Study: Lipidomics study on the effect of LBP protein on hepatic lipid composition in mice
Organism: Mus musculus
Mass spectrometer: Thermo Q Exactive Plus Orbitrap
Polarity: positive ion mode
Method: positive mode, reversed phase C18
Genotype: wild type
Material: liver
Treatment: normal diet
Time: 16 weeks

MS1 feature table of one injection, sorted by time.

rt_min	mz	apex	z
10.98	822.5433	6.0e4	-
10.98	500.3974	5.6e4	-
11.00	350.8944	9.7e4	-
11.03	822.6028	5.5e5	1
11.03	816.5556	4.5e5	1
11.03	879.7460	2.6e5	1
11.03	902.8213	2.0e5	-
11.03	882.7643	2.0e5	-
11.03	875.7932	1.9e5	-
11.03	838.5390	1.9e5	1
11.03	857.7606	1.5e5	1
11.03	890.5904	1.2e5	-
11.05	452.4849	3.0e5	1
11.07	814.5374	5.8e5	1
11.07	860.6192	2.1e5	1
11.07	884.6184	2.0e5	-
11.07	882.5250	1.5e5	-
11.07	294.9404	6.3e4	-
11.10	340.9322	6.9e4	-
11.10	261.0672	5.8e4	-
11.12	550.6315	4.0e5	1
11.12	589.5703	3.4e5	1
11.12	834.6026	2.7e5	-
11.12	611.5515	2.3e5	-
11.12	732.5582	1.9e5	1
11.12	820.6021	9.9e4	-
11.12	845.6156	8.7e4	-
11.12	331.1620	6.1e4	-
11.12	237.0842	5.8e4	-
11.14	774.5453	6.3e5	1
11.14	702.5467	4.2e5	1
11.14	796.5269	3.7e5	1
11.14	712.2423	1.6e5	-
11.14	685.1381	1.4e5	-
11.14	724.5298	1.4e5	-
11.14	263.1654	9.2e4	-
11.14	492.8868	7.9e4	-
11.14	249.2226	6.9e4	-
11.14	408.3704	6.6e4	-
11.14	236.1687	6.5e4	-
11.14	376.2713	6.4e4	-
11.14	264.2415	6.1e4	-
11.14	614.5740	5.9e4	-
11.14	207.1756	5.8e4	-
11.14	508.8600	5.6e4	-
11.14	363.9456	5.6e4	-
11.17	804.5552	4.6e5	1
11.17	772.6252	2.8e5	1
11.17	778.5783	2.7e5	-
11.17	826.5375	2.2e5	-
11.17	865.6513	7.3e4	-
11.19	360.2760	5.6e4	-
11.21	420.8873	5.8e4	-
11.23	380.2159	8.1e4	-
11.23	308.8598	6.6e4	-
11.26	294.8674	6.7e4	-
11.26	345.9406	5.6e4	-
11.28	784.5877	9.3e5	1
11.28	852.5746	2.1e5	1
11.28	819.6007	1.6e5	-
11.28	366.8666	7.4e4	-
11.28	800.5604	7.4e4	-
11.28	415.2139	6.0e4	-
11.30	807.6394	8.2e5	1
11.30	634.5445	7.6e5	1
11.30	1470.9120	6.2e5	1
11.30	655.4739	6.1e5	1
11.30	1492.8937	6.0e5	1
11.30	768.9330	3.4e5	2
11.30	826.6360	3.2e5	1
11.30	1487.9375	1.6e5	1
11.30	875.6266	1.4e5	-
11.30	704.5643	1.2e5	-
11.33	665.5155	7.3e5	1
11.33	681.4887	3.2e5	1
11.33	589.4831	2.7e5	-
11.33	823.6113	7.3e4	-
11.33	312.2631	5.9e4	-
11.35	811.1035	7.6e5	1
11.35	946.5777	5.8e5	1
11.35	660.5597	4.5e5	1
11.35	872.5721	3.6e5	1
11.35	895.5796	3.2e5	1
11.35	888.5463	2.6e5	1
11.35	956.5340	2.4e5	1
11.35	930.5526	2.2e5	1
11.35	754.5793	2.2e5	-
11.35	413.7865	2.0e5	2
11.35	1209.7393	1.8e5	1
11.35	908.5727	1.7e5	-
11.35	1008.5494	1.7e5	1
11.35	202.6472	1.5e5	-
11.35	849.6155	1.4e5	-
11.35	936.5498	1.3e5	-
11.35	894.5673	1.2e5	-
11.35	997.5374	1.1e5	-
11.35	1187.7559	1.0e5	1
11.35	599.5063	9.2e4	-
11.35	1231.7209	8.6e4	-
11.35	1082.5537	8.2e4	-
11.35	938.5513	7.8e4	-
11.35	253.2538	7.0e4	-
11.35	370.2966	6.9e4	-
11.35	371.3174	6.0e4	-
11.37	868.5609	5.3e5	1
11.37	847.6715	2.7e5	-
11.37	864.6511	2.6e5	1
11.37	940.5607	2.5e5	1
11.37	1204.7840	2.4e5	1
11.37	960.4986	2.1e5	-
11.37	800.1111	2.0e5	-
11.37	1014.5670	2.0e5	1
11.37	301.5467	1.6e5	-
11.37	846.6727	1.6e5	-
11.37	1024.5227	1.2e5	1
11.37	876.5876	1.1e5	-
11.37	992.5712	1.0e5	-
11.37	780.5553	9.5e4	1
11.37	201.1130	8.5e4	-
11.37	686.5762	7.1e4	-
11.37	241.1081	6.8e4	-
11.37	790.5403	6.5e4	-
11.37	211.0976	6.1e4	-
11.37	260.1869	5.7e4	-
11.40	796.5874	1.0e6	1
11.40	860.6183	6.0e5	1
11.40	820.5879	4.8e5	1
11.40	728.5626	3.8e5	-
11.40	818.5690	2.5e5	-
11.40	842.5706	1.3e5	-
11.40	691.5304	1.1e5	-
11.40	845.6131	8.9e4	-
11.40	573.9030	6.9e4	-
11.40	227.1654	6.6e4	-
11.40	230.1402	6.5e4	-
11.40	388.3076	6.2e4	-
11.42	833.6550	9.3e5	1
11.42	767.5848	6.3e4	-
11.42	233.1548	6.1e4	-
11.44	770.5735	2.8e5	1
11.44	901.6439	1.4e5	-
11.44	880.7502	8.7e4	-
11.44	848.7739	7.3e4	-
11.47	466.5007	2.4e5	-
11.47	897.7352	1.0e5	-
11.49	807.6396	3.5e5	-
11.54	883.7722	5.7e4	-
11.56	730.5785	1.9e5	1
11.56	841.6556	1.9e5	-
11.56	683.4873	1.8e5	-
11.56	575.5061	1.2e5	-
11.58	778.5788	2.0e5	-
11.61	836.6184	8.8e5	1
11.61	904.6059	2.1e5	1
11.61	720.5580	1.7e5	-
11.61	566.5534	1.6e5	-
11.63	601.5235	2.4e5	1
11.63	588.5355	2.1e5	-
11.63	664.5925	2.1e5	-
11.63	337.2751	1.8e5	-
11.63	709.5011	1.8e5	-
11.63	619.5332	1.3e5	-
11.63	418.8819	7.9e4	-
11.63	500.3973	6.0e4	-
11.63	340.2956	5.8e4	-
11.65	514.4132	5.7e4	-
11.68	563.4467	6.0e4	-
11.68	754.5797	5.6e4	-
11.70	790.5375	6.2e5	1
11.70	858.5255	1.8e5	1
11.70	822.6059	9.9e4	1
11.70	926.5128	7.6e4	-
11.70	605.5540	6.6e4	-
11.70	852.5083	6.1e4	-
11.70	883.7726	6.1e4	-
11.72	1146.3332	4.7e5	1
11.72	818.5715	4.1e5	1
11.72	840.5537	2.5e5	-
11.72	1174.3459	1.0e5	1
11.72	1189.3562	7.1e4	-
11.75	967.3241	1.6e5	1
11.75	966.3232	1.5e5	-
11.75	691.5321	1.0e5	-
11.77	778.6220	1.2e5	-
11.77	824.6583	7.6e4	-
11.77	756.6383	6.3e4	-
11.82	775.9412	9.4e5	2
11.82	761.9416	1.9e5	2
11.82	843.9307	1.8e5	2
11.82	1528.8911	1.6e5	1
11.82	772.9325	8.1e4	-
11.84	1501.9559	2.9e5	1
11.84	776.6202	8.9e4	-
11.87	821.6556	3.5e5	1
11.87	831.6999	1.5e5	-
11.89	840.6528	3.6e5	1
11.89	667.5317	2.2e5	1
11.89	662.5759	1.2e5	-
11.91	802.6370	4.6e5	1
11.93	772.5898	4.3e5	1
